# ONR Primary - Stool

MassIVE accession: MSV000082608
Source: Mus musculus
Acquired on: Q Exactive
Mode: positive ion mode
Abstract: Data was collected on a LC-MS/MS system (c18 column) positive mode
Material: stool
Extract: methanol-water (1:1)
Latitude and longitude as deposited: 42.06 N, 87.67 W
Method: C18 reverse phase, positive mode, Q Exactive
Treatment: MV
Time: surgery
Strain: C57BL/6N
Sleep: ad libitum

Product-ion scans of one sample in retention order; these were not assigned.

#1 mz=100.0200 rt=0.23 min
58.954 Th, 3
58.998 Th, 97
59.941 Th, 4
59.999 Th, 5
77.009 Th, 75
78.009 Th, 4
82.014 Th, 100
83.014 Th, 4
95.019 Th, 14

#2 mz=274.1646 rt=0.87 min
52.025 Th, 5
61.011 Th, 6
70.065 Th, 8
87.026 Th, 10
101.059 Th, 9
117.130 Th, 5
125.041 Th, 5
133.032 Th, 100
164.070 Th, 8
192.138 Th, 32
245.795 Th, 6
274.164 Th, 39

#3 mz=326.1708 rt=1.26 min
70.065 Th, 12
95.060 Th, 23
110.071 Th, 30
112.086 Th, 9
152.094 Th, 10
156.077 Th, 8
233.907 Th, 8
274.116 Th, 7
308.159 Th, 9
309.145 Th, 10
326.166 Th, 100

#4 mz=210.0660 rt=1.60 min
162.055 Th, 23
163.058 Th, 100
164.060 Th, 22
210.064 Th, 5

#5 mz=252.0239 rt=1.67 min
182.929 Th, 5
207.077 Th, 13
233.092 Th, 22
234.095 Th, 6
252.024 Th, 100

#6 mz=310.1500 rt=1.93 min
98.913 Th, 4
100.022 Th, 13
129.897 Th, 3
146.027 Th, 72
206.214 Th, 3
226.184 Th, 4
226.222 Th, 5
235.151 Th, 4
293.083 Th, 4
310.146 Th, 100

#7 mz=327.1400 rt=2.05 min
70.065 Th, 11
86.018 Th, 6
327.141 Th, 100

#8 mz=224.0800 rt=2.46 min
67.054 Th, 11
125.015 Th, 94
126.019 Th, 4
138.995 Th, 4
151.031 Th, 4
153.070 Th, 4
163.030 Th, 10
165.011 Th, 4
179.062 Th, 62
180.066 Th, 4
189.046 Th, 12
206.073 Th, 16
207.057 Th, 100
208.060 Th, 7
224.083 Th, 22

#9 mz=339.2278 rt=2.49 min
55.055 Th, 6
56.050 Th, 3
70.065 Th, 4
72.081 Th, 5
73.022 Th, 3
80.049 Th, 5
84.081 Th, 56
98.880 Th, 4
101.060 Th, 8
114.055 Th, 4
124.040 Th, 6
130.087 Th, 18
134.097 Th, 4
162.059 Th, 6
192.139 Th, 4
210.149 Th, 13
220.133 Th, 5
238.144 Th, 13
239.148 Th, 4
253.155 Th, 4
258.186 Th, 14
275.212 Th, 13
276.195 Th, 97
277.199 Th, 13
293.046 Th, 7
311.055 Th, 4
321.038 Th, 5
321.219 Th, 23
339.231 Th, 100

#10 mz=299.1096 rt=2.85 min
70.065 Th, 11
81.070 Th, 6
84.081 Th, 18
86.097 Th, 6
95.086 Th, 6
107.049 Th, 7
107.085 Th, 7
110.071 Th, 8
116.070 Th, 6
126.982 Th, 5
130.086 Th, 8
145.100 Th, 7
299.109 Th, 100

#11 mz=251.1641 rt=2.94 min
55.055 Th, 28
69.034 Th, 16
69.070 Th, 18
81.070 Th, 53
83.086 Th, 23
93.070 Th, 34
95.085 Th, 45
97.065 Th, 17
101.060 Th, 22
105.070 Th, 28
107.085 Th, 62
109.064 Th, 28
109.101 Th, 24
119.085 Th, 31
121.065 Th, 23
121.101 Th, 22
123.080 Th, 39
131.085 Th, 26
133.101 Th, 30
135.080 Th, 92
145.101 Th, 32
147.117 Th, 30
149.096 Th, 32
150.128 Th, 57
151.112 Th, 24
159.080 Th, 29
163.148 Th, 24
173.133 Th, 62
179.107 Th, 82
187.148 Th, 36
191.106 Th, 21
191.143 Th, 79
205.158 Th, 35
215.143 Th, 42
233.154 Th, 76
251.161 Th, 100

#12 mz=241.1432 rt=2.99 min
55.018 Th, 6
67.055 Th, 18
69.070 Th, 6
71.049 Th, 5
79.054 Th, 20
81.070 Th, 35
83.049 Th, 8
91.054 Th, 21
93.070 Th, 19
95.085 Th, 22
97.065 Th, 9
105.069 Th, 8
107.049 Th, 100
107.085 Th, 10
109.064 Th, 10
111.044 Th, 9
111.081 Th, 7
117.070 Th, 6
121.065 Th, 69
121.101 Th, 6
131.085 Th, 7
135.117 Th, 9
145.101 Th, 25
159.116 Th, 44
163.112 Th, 6
169.101 Th, 34
177.127 Th, 38
181.047 Th, 16
182.117 Th, 6
187.111 Th, 58
195.099 Th, 17
195.138 Th, 18
205.122 Th, 88
223.132 Th, 30
224.129 Th, 7
241.141 Th, 68

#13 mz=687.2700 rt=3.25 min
52.934 Th, 4
64.884 Th, 5
97.075 Th, 5
117.900 Th, 5
226.167 Th, 8
257.201 Th, 6
343.165 Th, 100
344.173 Th, 8
360.733 Th, 7
453.199 Th, 7
464.217 Th, 29
465.226 Th, 10
466.234 Th, 11
481.772 Th, 7
589.302 Th, 26

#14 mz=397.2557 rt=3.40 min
59.050 Th, 4
67.003 Th, 2
72.081 Th, 2
81.070 Th, 2
84.081 Th, 5
86.097 Th, 4
105.070 Th, 2
115.975 Th, 2
119.085 Th, 2
121.101 Th, 2
131.070 Th, 4
379.170 Th, 3
379.245 Th, 4
397.257 Th, 100

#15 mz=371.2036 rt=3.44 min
70.065 Th, 1
84.081 Th, 1
95.085 Th, 1
97.065 Th, 1
105.070 Th, 1
107.049 Th, 1
115.036 Th, 2
139.036 Th, 1
253.105 Th, 1
263.972 Th, 1
279.155 Th, 1
289.179 Th, 1
353.193 Th, 1
371.203 Th, 100

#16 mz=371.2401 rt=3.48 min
71.037 Th, 1
81.070 Th, 1
84.081 Th, 1
91.054 Th, 1
109.966 Th, 1
211.984 Th, 1
353.245 Th, 1
371.240 Th, 100

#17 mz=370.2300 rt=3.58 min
81.070 Th, 1
84.081 Th, 1
95.085 Th, 1
131.085 Th, 1
289.178 Th, 2
307.187 Th, 2
344.930 Th, 1
351.216 Th, 3
353.251 Th, 1
370.227 Th, 100

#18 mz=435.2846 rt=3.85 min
84.081 Th, 100
95.085 Th, 6
107.085 Th, 5
109.101 Th, 7
115.852 Th, 5
118.039 Th, 5
123.055 Th, 20
124.039 Th, 6
127.112 Th, 6
130.086 Th, 6
131.085 Th, 6
183.116 Th, 9
266.729 Th, 5
288.196 Th, 10
371.269 Th, 9
375.387 Th, 6
389.279 Th, 11
435.282 Th, 51

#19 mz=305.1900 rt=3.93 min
69.070 Th, 4
81.070 Th, 2
83.085 Th, 3
84.081 Th, 2
93.070 Th, 2
95.085 Th, 6
107.085 Th, 4
109.101 Th, 4
119.085 Th, 4
121.101 Th, 4
126.091 Th, 2
133.101 Th, 3
164.070 Th, 2
180.102 Th, 100
181.105 Th, 10
287.166 Th, 3

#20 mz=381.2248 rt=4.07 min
55.055 Th, 3
67.055 Th, 3
69.070 Th, 3
70.065 Th, 3
81.070 Th, 5
84.081 Th, 3
93.070 Th, 3
95.086 Th, 5
107.086 Th, 4
119.085 Th, 5
121.101 Th, 4
125.096 Th, 3
131.085 Th, 3
159.117 Th, 5
236.050 Th, 3
264.780 Th, 3
330.908 Th, 3
363.178 Th, 3
381.226 Th, 100

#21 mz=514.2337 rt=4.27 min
253.095 Th, 2
335.172 Th, 32
336.177 Th, 3
432.226 Th, 3
450.235 Th, 100
451.238 Th, 13
514.233 Th, 81

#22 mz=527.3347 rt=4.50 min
54.073 Th, 6
81.070 Th, 5
326.207 Th, 6
509.317 Th, 8
527.339 Th, 100

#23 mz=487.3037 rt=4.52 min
55.055 Th, 13
81.070 Th, 34
93.070 Th, 33
95.085 Th, 50
105.070 Th, 28
107.085 Th, 29
109.101 Th, 26
119.086 Th, 53
121.101 Th, 35
133.101 Th, 41
135.117 Th, 16
145.101 Th, 41
147.116 Th, 30
149.096 Th, 47
149.132 Th, 11
157.101 Th, 32
159.117 Th, 60
161.133 Th, 41
171.117 Th, 26
173.131 Th, 49
175.148 Th, 34
177.127 Th, 12
183.116 Th, 11
185.132 Th, 35
187.148 Th, 36
189.127 Th, 24
199.148 Th, 32
201.127 Th, 12
201.163 Th, 11
203.143 Th, 15
219.137 Th, 11
231.138 Th, 11
423.288 Th, 25
465.254 Th, 39
469.291 Th, 11
487.301 Th, 100

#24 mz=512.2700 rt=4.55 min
113.910 Th, 4
138.052 Th, 9
151.112 Th, 5
180.023 Th, 5
189.052 Th, 6
196.076 Th, 4
223.923 Th, 5
302.104 Th, 5
302.136 Th, 20
369.214 Th, 9
415.221 Th, 22
512.269 Th, 100

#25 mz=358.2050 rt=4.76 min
56.965 Th, 4
311.277 Th, 6
317.178 Th, 48
318.182 Th, 3
335.189 Th, 100
336.193 Th, 5
353.200 Th, 15
358.205 Th, 5

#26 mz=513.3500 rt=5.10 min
95.085 Th, 100
178.785 Th, 76
209.009 Th, 82

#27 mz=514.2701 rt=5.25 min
251.115 Th, 4
253.094 Th, 9
296.137 Th, 2
335.209 Th, 17
380.231 Th, 4
406.247 Th, 5
432.259 Th, 3
450.272 Th, 100
451.275 Th, 14
514.270 Th, 65

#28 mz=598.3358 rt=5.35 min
59.935 Th, 2
89.878 Th, 2
103.954 Th, 3
162.055 Th, 100
163.059 Th, 3
180.102 Th, 3
190.050 Th, 38
208.060 Th, 65
209.064 Th, 5
234.246 Th, 3
308.027 Th, 2
419.292 Th, 3

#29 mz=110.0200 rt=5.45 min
67.055 Th, 11
72.937 Th, 3
77.999 Th, 12
81.070 Th, 3
86.006 Th, 2
87.004 Th, 100
88.004 Th, 6
90.948 Th, 3
96.009 Th, 9
97.010 Th, 3

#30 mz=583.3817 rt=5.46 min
66.973 Th, 1
98.055 Th, 2
107.909 Th, 2
135.069 Th, 1
138.915 Th, 2
146.060 Th, 44
147.064 Th, 6
154.856 Th, 2
174.055 Th, 18
175.059 Th, 2
192.065 Th, 31
193.069 Th, 8
409.020 Th, 2
456.114 Th, 2
469.542 Th, 2
499.835 Th, 2
583.381 Th, 100

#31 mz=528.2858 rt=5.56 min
81.070 Th, 4
90.011 Th, 4
91.077 Th, 4
169.035 Th, 4
204.148 Th, 4
253.094 Th, 7
349.225 Th, 18
357.135 Th, 5
464.286 Th, 100
465.292 Th, 10
528.284 Th, 57

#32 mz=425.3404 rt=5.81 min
81.070 Th, 51
93.070 Th, 37
95.085 Th, 100
97.065 Th, 12
105.070 Th, 31
107.085 Th, 77
109.101 Th, 63
119.085 Th, 59
121.101 Th, 65
123.117 Th, 30
133.101 Th, 60
135.117 Th, 50
145.101 Th, 43
147.116 Th, 56
149.097 Th, 24
149.132 Th, 52
157.101 Th, 19
159.117 Th, 83
161.132 Th, 52
163.148 Th, 32
171.117 Th, 32
173.132 Th, 60
175.148 Th, 80
177.164 Th, 58
185.132 Th, 20
187.148 Th, 47
189.164 Th, 65
193.158 Th, 12
199.148 Th, 21
201.163 Th, 40
203.179 Th, 40
217.160 Th, 29
241.196 Th, 21
367.300 Th, 23
407.332 Th, 28
425.346 Th, 89

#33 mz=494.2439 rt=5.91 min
71.913 Th, 5
80.018 Th, 5
95.049 Th, 6
100.076 Th, 5
104.107 Th, 6
163.967 Th, 6
167.146 Th, 5
184.073 Th, 11
226.939 Th, 7
362.278 Th, 6
481.844 Th, 6
494.243 Th, 100

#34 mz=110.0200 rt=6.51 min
67.055 Th, 4
72.937 Th, 3
77.999 Th, 13
87.004 Th, 100
88.004 Th, 4
90.948 Th, 3
96.009 Th, 9
97.009 Th, 2

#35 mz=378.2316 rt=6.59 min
95.086 Th, 2
166.135 Th, 2
215.247 Th, 2
217.781 Th, 2
243.090 Th, 15
260.887 Th, 2
261.099 Th, 7
319.193 Th, 48
337.164 Th, 4
337.204 Th, 100
338.208 Th, 12
355.215 Th, 43
356.221 Th, 4
360.219 Th, 3

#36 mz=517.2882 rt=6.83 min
176.993 Th, 58
195.003 Th, 14
251.029 Th, 50
326.923 Th, 7
333.326 Th, 7
354.438 Th, 7
364.947 Th, 7
425.241 Th, 10
474.149 Th, 7
517.286 Th, 100

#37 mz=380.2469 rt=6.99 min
321.209 Th, 53
322.213 Th, 4
338.186 Th, 9
339.221 Th, 100
340.224 Th, 7
356.197 Th, 5
357.231 Th, 43
358.236 Th, 2
380.246 Th, 2

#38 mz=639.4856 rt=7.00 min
208.186 Th, 4
300.003 Th, 4
321.209 Th, 48
339.220 Th, 100
340.226 Th, 5
355.245 Th, 6
357.231 Th, 63
639.485 Th, 15

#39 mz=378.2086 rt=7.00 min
171.982 Th, 4
333.152 Th, 6
335.167 Th, 42
337.183 Th, 100
338.185 Th, 7
353.177 Th, 7
355.193 Th, 62
360.944 Th, 4
378.208 Th, 14

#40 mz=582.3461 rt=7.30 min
56.965 Th, 6
65.944 Th, 5
70.968 Th, 6
84.960 Th, 8
107.968 Th, 6
121.102 Th, 5
151.869 Th, 6
294.751 Th, 6
296.224 Th, 6
541.324 Th, 25
559.331 Th, 100
560.329 Th, 13
